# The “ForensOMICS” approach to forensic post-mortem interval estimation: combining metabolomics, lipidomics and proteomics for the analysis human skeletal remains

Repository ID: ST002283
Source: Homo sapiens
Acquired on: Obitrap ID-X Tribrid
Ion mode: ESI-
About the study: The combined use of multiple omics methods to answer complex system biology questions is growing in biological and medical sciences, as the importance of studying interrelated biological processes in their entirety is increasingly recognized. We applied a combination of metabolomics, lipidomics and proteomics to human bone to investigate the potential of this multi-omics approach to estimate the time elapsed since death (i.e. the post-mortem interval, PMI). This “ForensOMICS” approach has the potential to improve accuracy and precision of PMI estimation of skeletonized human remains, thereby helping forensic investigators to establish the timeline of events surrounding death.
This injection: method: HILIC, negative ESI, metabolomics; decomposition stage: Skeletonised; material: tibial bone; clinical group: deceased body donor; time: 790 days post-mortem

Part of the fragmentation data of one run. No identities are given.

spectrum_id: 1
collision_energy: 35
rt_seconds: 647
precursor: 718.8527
ions:
  90.1209: 17
  104.0724: 18
  144.9894: 18
  149.8434: 18
  161.1737: 19
  174.9564: 100
  219.1721: 17
  242.9439: 56
  310.9312: 41
  378.9186: 30
  388.1639: 20
  672.3631: 28

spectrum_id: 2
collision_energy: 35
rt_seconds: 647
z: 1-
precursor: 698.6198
ions:
  107.0616: 100
  124.8735: 79
  124.8791: 78
  352.0476: 82
  353.1832: 86
  489.3867: 78
  645.0055: 83

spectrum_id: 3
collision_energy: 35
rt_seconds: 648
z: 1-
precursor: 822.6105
ions:
  102.0879: 42
  104.9093: 74
  149.1059: 64
  197.8018: 77
  238.1276: 76
  305.8827: 100
  574.8761: 100
  688.1199: 84

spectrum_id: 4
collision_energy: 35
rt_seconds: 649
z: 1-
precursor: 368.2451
ions:
  79.9543: 19
  224.0758: 41
  296.0963: 71
  324.0917: 100
  330.3427: 27
  332.6916: 23
  360.3616: 29

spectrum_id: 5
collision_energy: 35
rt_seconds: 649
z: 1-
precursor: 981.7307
ions:
  112.9850: 35
  125.1155: 10
  179.9161: 10
  249.3006: 13
  281.2473: 80
  292.2196: 12
  295.9535: 13
  299.2569: 25
  341.9671: 12
  466.3542: 12
  611.2855: 15
  913.7440: 100
  935.6678: 83
  963.2770: 14

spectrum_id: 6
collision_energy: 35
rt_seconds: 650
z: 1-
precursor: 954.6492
ions:
  122.0256: 3
  125.0870: 3
  217.7558: 4
  223.2518: 5
  246.0127: 4
  265.1289: 4
  341.7758: 5
  349.2145: 4
  423.3507: 4
  448.0498: 4
  774.5444: 5
  776.5458: 7
  777.5417: 38
  802.5787: 5
  819.5818: 19
  827.7698: 5
  891.6223: 7
  909.6461: 100

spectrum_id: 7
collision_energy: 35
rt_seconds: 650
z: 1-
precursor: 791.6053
ions:
  157.9570: 12
  284.7352: 14
  482.3288: 16
  540.9718: 18
  542.9128: 17
  627.5192: 48
  655.5495: 100
  745.5984: 71

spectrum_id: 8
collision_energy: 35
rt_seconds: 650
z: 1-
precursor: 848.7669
ions:
  92.8608: 8
  95.9350: 11
  181.1537: 16
  281.2464: 50
  282.2499: 70
  283.2526: 35
  292.2190: 15
  438.4543: 20
  462.4338: 20
  628.5192: 27
  663.7914: 18
  670.5682: 38
  802.6602: 35
  848.7648: 100

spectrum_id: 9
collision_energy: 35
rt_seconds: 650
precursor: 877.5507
ions:
  100.9330: 3
  158.9746: 4
  609.5071: 6
  627.5152: 3
  699.5578: 100
  741.6048: 81
  815.6231: 2
  831.6542: 72

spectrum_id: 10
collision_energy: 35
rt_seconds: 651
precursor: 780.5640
ions:
  102.9088: 44
  104.8943: 33
  116.9512: 47
  123.1118: 47
  138.0221: 57
  193.2298: 58
  270.2365: 70
  304.9117: 100
  329.6714: 65
  355.9283: 60
  404.7804: 71
  498.0462: 79
  691.8145: 64

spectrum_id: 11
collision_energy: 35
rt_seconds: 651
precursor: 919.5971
ions:
  100.9328: 4
  115.9200: 3
  158.9744: 6
  609.5083: 2
  627.5171: 2
  741.6041: 100
  873.6997: 33

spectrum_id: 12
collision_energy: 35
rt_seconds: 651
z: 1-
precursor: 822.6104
ions:
  110.8665: 48
  111.1374: 54
  122.1157: 53
  124.8871: 100
  161.8597: 59
  261.0698: 76
  489.4385: 77
  772.3223: 92

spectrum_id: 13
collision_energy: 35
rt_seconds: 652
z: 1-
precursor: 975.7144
ions:
  144.0570: 6
  176.8341: 7
  266.7986: 7
  383.2098: 32
  411.2057: 15
  450.1763: 7
  460.1185: 7
  600.3936: 8
  717.7304: 7
  797.5597: 10
  898.1867: 8
  975.7128: 100

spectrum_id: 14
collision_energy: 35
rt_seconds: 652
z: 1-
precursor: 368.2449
ions:
  129.0698: 27
  178.8469: 25
  224.0764: 40
  296.0971: 52
  324.0918: 100
  339.2614: 29

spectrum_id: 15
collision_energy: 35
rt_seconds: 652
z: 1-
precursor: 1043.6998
ions:
  117.1383: 14
  126.9231: 15
  235.9430: 22
  288.9561: 20
  332.7925: 21
  363.7516: 21
  383.2088: 27
  417.4563: 27
  607.5606: 23
  776.5483: 68
  803.4219: 25
  866.5970: 71
  908.6437: 87
  971.9709: 23
  976.7172: 100

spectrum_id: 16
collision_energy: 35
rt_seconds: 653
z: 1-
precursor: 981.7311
ions:
  162.1859: 15
  248.9423: 19
  251.9691: 17
  281.2471: 79
  373.1021: 18
  481.8557: 17
  508.5992: 19
  593.8729: 17
  775.5205: 17
  913.7431: 95
  935.6694: 100

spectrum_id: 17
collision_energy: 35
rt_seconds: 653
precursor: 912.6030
ions:
  110.9254: 3
  123.1598: 3
  212.7834: 5
  301.1573: 4
  446.4015: 5
  466.1656: 5
  660.9243: 4
  745.5076: 10
  759.5193: 7
  776.5465: 24
  866.5970: 100
  883.7781: 5

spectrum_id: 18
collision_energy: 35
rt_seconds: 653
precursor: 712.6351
ions:
  83.9393: 26
  128.9798: 24
  147.8679: 27
  174.9561: 61
  191.0433: 25
  304.9147: 100
  343.4207: 26
  359.1372: 25
  373.9839: 26
  491.6808: 28
  511.7155: 25
  562.0283: 26
  610.9153: 25

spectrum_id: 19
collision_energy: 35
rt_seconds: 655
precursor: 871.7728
ions:
  109.0655: 12
  109.9887: 10
  110.0240: 13
  110.9751: 12
  135.8730: 13
  142.0199: 15
  143.9461: 16
  164.9497: 14
  225.1550: 16
  281.2473: 28
  299.2574: 24
  307.2624: 74
  341.1934: 17
  532.8005: 18
  563.5038: 23
  825.7123: 18
  846.8222: 19
  871.7732: 100

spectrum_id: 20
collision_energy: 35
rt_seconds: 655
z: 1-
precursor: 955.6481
ions:
  100.0872: 2
  101.0748: 2
  126.1346: 3
  129.0985: 3
  199.2345: 4
  295.1435: 4
  368.6622: 4
  416.8148: 4
  462.4850: 4
  467.1027: 5
  687.4807: 5
  759.5229: 6
  777.5451: 35
  819.5815: 22
  909.6461: 100

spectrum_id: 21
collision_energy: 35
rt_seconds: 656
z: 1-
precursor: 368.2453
ions:
  82.1052: 29
  110.1257: 32
  189.1481: 26
  189.9989: 27
  224.0762: 54
  324.0919: 100

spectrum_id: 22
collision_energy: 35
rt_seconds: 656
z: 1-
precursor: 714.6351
ions:
  104.9336: 90
  107.1357: 88
  124.9698: 80
  279.0819: 79
  695.6027: 100

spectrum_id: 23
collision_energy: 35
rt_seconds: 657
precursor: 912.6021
ions:
  109.9870: 3
  124.0472: 3
  235.0753: 4
  261.7316: 5
  326.9896: 5
  528.5847: 5
  553.8918: 6
  759.5237: 8
  776.5472: 30
  862.8954: 6
  866.5972: 100

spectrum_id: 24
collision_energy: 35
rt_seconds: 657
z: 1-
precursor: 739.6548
ions:
  111.8541: 54
  124.9608: 76
  124.9859: 71
  125.9750: 58
  192.1458: 81
  229.1897: 91
  273.9610: 94
  428.0790: 82
  453.1205: 100

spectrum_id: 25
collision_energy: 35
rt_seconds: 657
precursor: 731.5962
ions:
  86.9138: 6
  124.9975: 8
  131.8889: 6
  143.1163: 6
  145.9471: 6
  189.1238: 8
  190.8076: 8
  313.3598: 6
  322.3995: 6
  338.3403: 6
  361.9441: 6
  397.6777: 7
  460.2674: 6
  461.3074: 100
  462.2870: 17
  463.2910: 21
  468.7584: 8
  469.4724: 7
  552.3390: 10
  553.3397: 21
  593.4578: 8
  595.3886: 27
  685.4382: 37
  731.6020: 79

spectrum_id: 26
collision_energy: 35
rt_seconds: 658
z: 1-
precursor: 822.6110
ions:
  118.9754: 60
  293.7163: 71
  389.2374: 80
  591.1754: 100
  678.3019: 85
  789.0171: 96

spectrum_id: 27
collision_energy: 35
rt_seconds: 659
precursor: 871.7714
ions:
  100.9463: 15
  125.0404: 19
  243.0031: 25
  281.2473: 32
  282.2905: 26
  293.2489: 24
  295.7919: 24
  307.2625: 100
  351.7035: 29
  520.4101: 27
  520.6450: 24
  580.9323: 30
  599.4073: 29
  627.7372: 27
  871.7693: 96

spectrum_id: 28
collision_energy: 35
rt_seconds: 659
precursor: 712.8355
ions:
  83.8782: 11
  108.9518: 11
  125.0454: 11
  142.9014: 11
  143.9100: 12
  174.9565: 47
  304.9145: 100
  372.9021: 31
  375.2939: 12
  420.4273: 13
  422.6768: 12
  440.8879: 26
  453.8200: 12
  460.0216: 12
  468.7209: 12
  573.7686: 11

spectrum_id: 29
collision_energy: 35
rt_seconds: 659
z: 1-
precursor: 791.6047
ions:
  88.9241: 5
  91.0267: 5
  93.8655: 5
  112.9850: 9
  189.9045: 7
  370.3759: 9
  435.6615: 10
  621.5087: 9
  627.5187: 22
  655.5498: 100
  745.4006: 16
  745.5995: 73

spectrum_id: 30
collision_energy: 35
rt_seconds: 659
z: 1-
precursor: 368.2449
ions:
  149.1030: 27
  150.0942: 29
  173.0440: 28
  217.9190: 33
  224.0752: 48
  228.1861: 32
  256.7287: 35
  293.2008: 29
  296.0963: 52
  324.0912: 100

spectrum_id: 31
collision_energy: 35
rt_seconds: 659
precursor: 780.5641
ions:
  90.0050: 28
  90.0998: 22
  101.9857: 30
  112.0626: 29
  207.1554: 46
  270.9703: 49
  296.7852: 49
  304.9121: 100
  323.3407: 49
  392.3713: 60
  419.3951: 52
  450.5224: 54
  498.8255: 53
  534.1832: 48

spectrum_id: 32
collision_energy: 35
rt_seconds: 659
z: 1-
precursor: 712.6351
ions:
  174.9485: 26
  174.9564: 56
  274.8492: 20
  304.9143: 100
  325.8914: 30
  372.9020: 32
  486.4579: 19
  521.9234: 20
  682.6287: 25
  712.6400: 37

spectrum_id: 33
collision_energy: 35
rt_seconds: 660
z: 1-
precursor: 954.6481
ions:
  124.8539: 3
  157.0813: 4
  161.0268: 4
  222.8218: 4
  257.8555: 4
  449.2115: 4
  559.0905: 4
  687.4853: 7
  713.3931: 5
  777.5452: 35
  819.5809: 19
  904.2966: 5
  909.6456: 100

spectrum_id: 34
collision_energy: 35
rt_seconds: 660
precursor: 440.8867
ions:
  82.0554: 4
  146.9603: 32
  174.9551: 100
  304.9124: 93
  331.0227: 5

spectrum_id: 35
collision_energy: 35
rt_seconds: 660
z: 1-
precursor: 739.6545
ions:
  88.0792: 47
  91.9936: 54
  121.9734: 54
  145.1472: 68
  157.8755: 69
  192.0772: 69
  193.1731: 77
  403.2059: 100
  444.7638: 88
  466.7758: 96

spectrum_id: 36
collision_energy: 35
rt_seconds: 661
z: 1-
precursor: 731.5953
ions:
  158.0761: 2
  245.1554: 2
  407.1939: 2
  445.2766: 2
  461.3077: 100
  462.2874: 2
  463.2895: 5
  526.7045: 2
  553.3398: 6
  595.3878: 4
  685.4391: 15
  731.6012: 62

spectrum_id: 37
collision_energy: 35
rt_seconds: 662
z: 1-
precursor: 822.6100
ions:
  107.8642: 53
  205.2327: 87
  234.0840: 79
  289.2327: 81
  406.8260: 100
  414.8847: 90
  452.9340: 86
  487.2668: 98
  628.5577: 87

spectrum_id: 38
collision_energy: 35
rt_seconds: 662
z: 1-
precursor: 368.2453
ions:
  72.9273: 23
  155.1906: 23
  156.9977: 24
  224.0760: 35
  268.0660: 29
  296.0969: 28
  315.7172: 26
  324.0915: 100

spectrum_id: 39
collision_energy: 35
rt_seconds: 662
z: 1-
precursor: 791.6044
ions:
  89.0363: 4
  98.0242: 7
  103.1435: 6
  121.0057: 7
  123.0008: 8
  125.0839: 7
  164.0247: 9
  311.7724: 10
  311.8200: 10
  361.9738: 11
  368.7033: 11
  623.9977: 13
  627.5177: 22
  639.0762: 10
  655.5498: 100
  699.5573: 19
  745.6008: 65

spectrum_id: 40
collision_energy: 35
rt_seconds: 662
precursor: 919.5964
ions:
  100.9328: 3
  158.9742: 4
  609.5068: 4
  741.6036: 100
  741.6830: 3
  873.6993: 32
